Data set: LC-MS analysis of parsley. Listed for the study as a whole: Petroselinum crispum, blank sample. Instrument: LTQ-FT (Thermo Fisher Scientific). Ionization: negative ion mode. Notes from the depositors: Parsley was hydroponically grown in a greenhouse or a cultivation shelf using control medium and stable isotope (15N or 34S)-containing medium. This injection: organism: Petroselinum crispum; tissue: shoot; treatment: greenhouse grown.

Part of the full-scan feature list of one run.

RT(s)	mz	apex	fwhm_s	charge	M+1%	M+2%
649	759.6689	6.6e4	15	1	49	20
649	675.7076	5.9e4	12	1	40	16
649	843.6300	5.3e4	12	1	64	-
649	1222.4558	5.0e4	12	1	29	33
649	842.6311	5.0e4	10	-	-	-
649	927.5917	4.9e4	12	1	68	-
649	674.7088	4.9e4	15	-	-	-
649	888.6068	4.3e4	17	-	-	-
649	804.6465	4.1e4	17	-	-	-
649	720.6847	4.0e4	17	-	-	-
649	212.9214	3.7e4	9	-	-	-
649	1011.5523	3.6e4	10	1	88	-
649	1220.4579	3.6e4	12	1	61	-
649	298.8808	3.1e4	19	-	-	-
649	1095.5138	3.1e4	10	1	88	41
649	926.5925	3.1e4	12	-	-	-
649	1122.5196	2.7e4	14	-	-	-
649	212.9208	2.7e4	21	-	-	-
649	1180.4750	2.2e4	10	-	-	-
649	1263.4381	2.1e4	10	1	67	70
649	552.7630	2.0e4	17	-	-	-
652	613.8948	1.8e4	19	-	-	-
654	806.6068	8.6e4	9	-	-	-
654	808.6045	6.6e4	7	-	-	-
654	890.5677	5.8e4	9	-	-	-
654	892.5650	4.8e4	9	-	-	-
654	472.7599	3.6e4	20	-	-	-
654	1066.4443	3.1e4	9	-	-	-
654	639.6820	1.9e4	15	-	-	-
656	560.6792	9.4e4	15	-	-	-
656	728.6010	8.8e4	15	1	16	58
656	896.5236	6.1e4	18	-	-	-
656	814.5603	5.6e4	15	-	-	-
656	646.6383	5.2e4	15	-	-	-
656	982.4837	4.8e4	18	-	-	-
656	898.5212	4.3e4	18	-	-	-
656	980.4852	4.3e4	18	-	-	-
656	988.4401	3.2e4	11	-	-	-
656	388.7985	2.3e4	20	-	-	-
656	1070.4037	1.9e4	13	-	-	-
658	734.5566	5.5e4	11	-	-	-
658	818.5188	5.4e4	13	-	-	-
658	902.4804	4.0e4	13	1	34	103
658	562.6774	3.8e4	15	-	-	-
658	476.7180	3.2e4	13	-	-	-
658	581.6065	3.2e4	17	-	-	-
658	994.3967	3.1e4	11	-	-	-
658	702.5578	2.9e4	9	-	-	-
658	748.5633	2.7e4	9	-	-	-
658	1078.3578	2.6e4	11	-	-	-
658	576.6836	2.4e4	9	-	-	-
658	666.6002	2.3e4	9	-	-	-
658	1072.4020	2.3e4	13	-	-	-
658	690.6443	2.0e4	28	-	-	-
658	788.5161	1.9e4	9	-	-	-
658	1156.3616	1.8e4	11	-	-	-
661	490.7240	6.5e4	11	-	-	-
661	574.6854	6.4e4	11	-	-	-
661	626.6470	6.2e4	9	-	-	-
661	438.7623	6.0e4	15	-	-	-
661	316.8450	6.0e4	11	-	-	-
661	696.6021	5.9e4	11	-	-	-
661	522.7235	5.8e4	13	-	-	-
661	400.8061	5.8e4	11	-	-	-
661	542.6860	5.8e4	9	-	-	-
661	612.6414	4.6e4	11	-	-	-
661	264.8831	4.6e4	18	-	-	-
661	664.6027	4.5e4	9	-	-	-
661	820.5163	4.2e4	13	-	-	-
661	354.8007	3.9e4	11	-	-	-
661	824.4751	3.9e4	11	-	-	-
661	736.5543	3.5e4	11	-	-	-
661	452.7682	3.4e4	11	-	-	-
661	698.5994	3.2e4	11	-	-	-
661	826.4725	2.9e4	9	-	-	-
661	406.7627	2.9e4	9	-	-	-
661	786.5194	2.8e4	9	-	-	-
661	830.4314	2.8e4	11	-	-	-
661	992.3989	2.8e4	11	-	-	-
661	658.6466	2.6e4	11	-	-	-
661	628.6439	2.5e4	7	-	-	-
661	910.4355	2.2e4	9	-	-	-
661	232.8837	2.2e4	9	-	-	-
661	614.6390	2.2e4	11	-	-	-
661	650.5967	2.0e4	11	-	-	-
661	524.7215	1.9e4	11	-	-	-
661	710.6081	1.8e4	7	-	-	-
663	302.8389	5.8e4	18	-	-	-
663	348.8444	3.7e4	18	-	-	-
663	725.6232	2.0e4	15	-	-	-
665	470.7616	9.9e4	20	-	-	-
665	386.8001	7.7e4	20	-	-	-
665	812.5629	7.6e4	18	-	-	-
665	640.6820	7.1e4	11	-	-	-
665	556.7212	4.5e4	22	-	-	-
665	1064.4470	3.1e4	9	-	-	-
665	622.7097	2.5e4	11	-	-	-
665	681.6636	2.3e4	18	1	61	-
665	680.6651	2.2e4	11	-	-	-
665	765.6243	2.2e4	18	-	-	-
